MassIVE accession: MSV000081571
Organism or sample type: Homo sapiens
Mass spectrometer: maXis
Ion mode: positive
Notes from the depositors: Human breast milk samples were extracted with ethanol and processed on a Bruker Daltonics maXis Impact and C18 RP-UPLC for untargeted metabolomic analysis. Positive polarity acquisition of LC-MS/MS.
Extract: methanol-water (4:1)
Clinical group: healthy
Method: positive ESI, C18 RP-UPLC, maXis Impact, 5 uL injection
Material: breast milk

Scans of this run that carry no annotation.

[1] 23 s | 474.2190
**DOMINANT (> 30 %)** 132.1014
**INTERMEDIATE (10–30 %)** 145.0485 86.0969
**MINOR (≤ 10 %)** 280.0951 261.0294 203.0225 174.1118 163.0604 133.1021 132.0767 130.0494 87.0957 85.0281

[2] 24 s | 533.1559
**DOMINANT (> 30 %)** 362.0966 353.0915 272.0649 191.0388
**INTERMEDIATE (10–30 %)** 363.0972 344.0872 321.0484 281.0714 279.0381 263.0603 261.0294 200.0429 182.0334
**MINOR (≤ 10 %)** 381.0691 363.0577 332.0883 273.0727 264.0688 251.0608 227.0517 201.0069 170.0323

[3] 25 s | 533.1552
**DOMINANT (> 30 %)** 362.0974 353.0926 272.0641 191.0387
**INTERMEDIATE (10–30 %)** 321.0496 281.0705 279.0400 263.0605 200.0438 182.0334
**MINOR (≤ 10 %)** 381.0779 363.1030 363.0601 354.0985 344.0862 323.0836 261.0264 251.0622 242.0520 219.0155 167.0290 161.0284

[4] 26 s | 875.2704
**DOMINANT (> 30 %)** 362.0965
**INTERMEDIATE (10–30 %)** 533.1541
**MINOR (≤ 10 %)** 534.1590 533.6556 363.0997 353.0914

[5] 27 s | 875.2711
**DOMINANT (> 30 %)** 362.0967
**INTERMEDIATE (10–30 %)** 533.1552
**MINOR (≤ 10 %)** 534.1598 533.6567 364.0905 363.0990 353.0946

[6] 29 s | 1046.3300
**DOMINANT (> 30 %)** 533.1539 362.0968
**INTERMEDIATE (10–30 %)** 533.6550 365.1054
**MINOR (≤ 10 %)** 534.1562 364.0958 363.1007 343.1200 325.1143 163.0582

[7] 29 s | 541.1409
**DOMINANT (> 30 %)** 397.0420 379.0271 361.0790 337.0219 295.0091 277.0002
**INTERMEDIATE (10–30 %)** 456.0606 398.0484 380.0317 370.0748 349.0175 338.0350 319.0128 307.0072 296.0179 279.0023 275.0033 271.0406 234.9867 198.9715 186.9677 127.0368

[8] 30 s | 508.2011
**DOMINANT (> 30 %)** 166.0857 120.0808
**INTERMEDIATE (10–30 %)** 365.1054
**MINOR (≤ 10 %)** 362.0911 337.0948 264.0702 263.0577 204.0842 182.0298 167.0882 149.0583 138.0571 131.0470 121.0829 103.0541

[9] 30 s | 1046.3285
**DOMINANT (> 30 %)** 533.1533 362.0966
**INTERMEDIATE (10–30 %)** 533.6538 365.1027 363.0986
**MINOR (≤ 10 %)** 535.1439 534.1604 366.1002 364.1004 360.1517 343.1217 325.1109 163.0596

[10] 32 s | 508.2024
**DOMINANT (> 30 %)** 365.1045 166.0860 120.0805
**INTERMEDIATE (10–30 %)** 149.0620
**MINOR (≤ 10 %)** 366.1092 362.0911 353.0893 337.1051 279.0408 272.0604 264.0670 204.0927 191.0397 167.0891 167.0550 163.0621 145.0499 138.0515 131.0504 121.0790 103.0496 97.0288

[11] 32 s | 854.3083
**DOMINANT (> 30 %)** 511.1644 204.0857
**INTERMEDIATE (10–30 %)** 512.1700 366.1384 168.0650 138.0540
**MINOR (≤ 10 %)** 513.1677 435.1231 367.1444 365.1050 205.0905 187.0753 186.0789 166.0831

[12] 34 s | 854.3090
**DOMINANT (> 30 %)** 511.1659 204.0862
**INTERMEDIATE (10–30 %)** 512.1688 366.1393 365.1041
**MINOR (≤ 10 %)** 513.1675 354.1081 206.0891 205.0949 186.0759 169.0710 168.0657 166.0887 145.0482 138.0561

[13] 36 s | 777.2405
**DOMINANT (> 30 %)** 435.1243 397.0471 362.0978
**INTERMEDIATE (10–30 %)** 436.1179 435.0197 433.0132 337.0236 281.0654 277.0006 272.0659 264.0661
**MINOR (≤ 10 %)** 619.1585 619.1082 433.0832 379.0328 374.1000 363.0999 353.0927 329.0320 295.0154 198.9673 174.9745

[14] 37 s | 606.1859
**DOMINANT (> 30 %)** 362.1003 353.0934 272.0673
**INTERMEDIATE (10–30 %)** 435.1193 365.1025 354.1008 321.0500 281.0690 279.0384 273.0747 264.0744 261.0286 200.0415
**MINOR (≤ 10 %)** 436.1316 427.0816 350.9995 263.0580 255.0601 254.0554 251.0553 220.0411 191.0388

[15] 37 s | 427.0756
**DOMINANT (> 30 %)** 279.0388 261.0299
**INTERMEDIATE (10–30 %)** 262.0361 237.0345 219.0194 191.0379 189.0042 158.9964 138.0533
**MINOR (≤ 10 %)** 321.0445 297.0384 280.0455 257.0133 240.0240 210.9795 207.0130 201.0089 182.0296 177.0047 175.0262 171.0597 140.9877

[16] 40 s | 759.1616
**DOMINANT (> 30 %)** 603.1403 483.0980 435.0616 417.0498 321.0497 279.0410
**INTERMEDIATE (10–30 %)** 604.1408 560.9841 437.0522 393.0712 261.0305
**MINOR (≤ 10 %)** 485.1056 484.1067 436.0647 421.0527 419.0325 418.0346 365.1107 294.0246 263.0535 186.0042 158.9964

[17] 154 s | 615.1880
**DOMINANT (> 30 %)** 337.1046
**INTERMEDIATE (10–30 %)** 338.1104 301.0755
**MINOR (≤ 10 %)** 512.0986 486.7951 482.9810 448.0924 434.4402 365.1043 359.8700 317.0409 306.9392 303.0760 302.0737 286.0047 280.9646 279.0899 272.1275 230.1113 204.0514 195.0743 172.9181

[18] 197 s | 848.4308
**DOMINANT (> 30 %)** 358.2002 211.1457 183.1511
**INTERMEDIATE (10–30 %)** 669.8398 613.3002 568.3464 564.7651 359.1971 261.1432
**MINOR (≤ 10 %)** 846.3657 846.1268 779.5400 768.3447 718.8541 622.0366 555.7675 546.0249 482.7281 456.7353 438.7291 313.3310 132.0989

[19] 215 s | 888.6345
**DOMINANT (> 30 %)** 286.1781
**INTERMEDIATE (10–30 %)** 287.1798 211.1438 191.1186 183.1481
**MINOR (≤ 10 %)** 836.3653 807.9678 781.9763 775.4063 676.3289 477.2024 420.7248 371.1870 348.1604 330.1351 300.1584 240.1284 219.1138 201.0871 120.0800 101.0695 85.0834

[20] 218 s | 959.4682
**DOMINANT (> 30 %)** 286.1758
**INTERMEDIATE (10–30 %)** 287.1813 211.1440 183.1482
**MINOR (≤ 10 %)** 887.6785 859.1466 858.8947 858.6378 858.3951 825.8729 809.3758 734.5778 715.6633 527.3315 386.2401 385.2412 270.1421 213.1505 197.1267 189.1215 171.1152 143.1188

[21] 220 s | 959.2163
**DOMINANT (> 30 %)** 286.1764 183.1489
**INTERMEDIATE (10–30 %)** 906.7444 888.1824 859.1432 365.0993 287.1768 212.1516 211.1384 171.0761
**MINOR (≤ 10 %)** 913.1790 859.4034 858.4164 805.1284 787.8637 729.3963 720.8167 506.9074 385.2498 302.1818 189.0879 185.1616

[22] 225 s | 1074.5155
**DOMINANT (> 30 %)** 286.1761
**INTERMEDIATE (10–30 %)** 385.2450 287.1842 211.1410 183.1491
**MINOR (≤ 10 %)** 979.8383 979.4795 979.1284 946.1122 940.4300 939.7632 868.7286 812.6952 812.3555 775.3404 560.9076 346.1202 204.0884 189.1235 187.1418 138.0521 86.0985

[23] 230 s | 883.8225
**DOMINANT (> 30 %)** 862.4779 804.4443 753.9158 729.4059 589.3225 572.8231 572.3239 540.7913 448.2365 426.2414 413.7284 365.2050 341.2216 280.1627 252.1084 230.1148 211.1432 205.1183 199.1795 197.1316 183.1478 169.1320

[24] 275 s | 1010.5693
**DOMINANT (> 30 %)** 863.4809 729.4058 622.3896 572.3247 509.3066 481.3098 448.2304 426.2328 415.2570 396.2271 365.2047 325.1871 282.1826 280.1649 252.1066 211.1423 205.1161 197.1288 183.1483 169.1348 136.0743 110.0701

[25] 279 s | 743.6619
**DOMINANT (> 30 %)** 640.3721 508.2296 507.2196 484.7963 444.2405 268.1292 245.1268 226.1545 226.1183 217.1346 211.1421 197.1073 183.1472 181.0975 129.1033 120.0813 116.0698 110.0717
**INTERMEDIATE (10–30 %)** 725.4457 641.3692 612.3660 199.1069

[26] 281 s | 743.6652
**DOMINANT (> 30 %)** 640.3808 507.2213 245.1306 226.1555 226.1184 217.1326 211.1441 199.1065 183.1510 129.1037 120.0792 116.0692 110.0714
**INTERMEDIATE (10–30 %)** 725.4479 640.8882 626.8902 583.8434 476.2835 444.2450 339.2027 286.1360 181.0963

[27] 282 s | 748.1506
**DOMINANT (> 30 %)** 640.3748 578.2999 507.2162 268.1649 227.1172 226.1183 217.1316 211.1393 199.1066 183.1530 136.0744 129.1037
**INTERMEDIATE (10–30 %)** 612.3602 444.2324 437.2155 340.1787 340.1609 318.1466 245.1292 198.1206 181.0963 116.0701

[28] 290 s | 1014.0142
**DOMINANT (> 30 %)** 511.2843 354.1739 323.1713 226.1176 211.1433
**INTERMEDIATE (10–30 %)** 952.5268 862.4709 697.3721 624.3680 453.2447 448.2281 436.2530 355.2322 327.1661 309.1566 280.1656 227.1735 205.1161 199.1767 198.1242 183.1496 169.1328

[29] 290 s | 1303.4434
**DOMINANT (> 30 %)** 1143.6447 1052.6001 1051.5892 862.4808 624.3758 511.2857 440.2514 355.2303 327.1633 309.1552 226.1199 211.1419 183.1469
**INTERMEDIATE (10–30 %)** 1144.6460 952.5401 697.3612 696.4143 625.3774 596.3729 436.2571 339.2036 198.1234

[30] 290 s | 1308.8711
**DOMINANT (> 30 %)** 1144.6504 1143.6338 1051.6121 862.4716 436.2529 354.1765 309.1560 226.1185 198.1237 183.1482
**INTERMEDIATE (10–30 %)** 1052.5925 784.9642 696.4035 624.3693 572.8250 552.3127 511.2845 440.2500 415.2532 327.1675 226.1559 101.0699
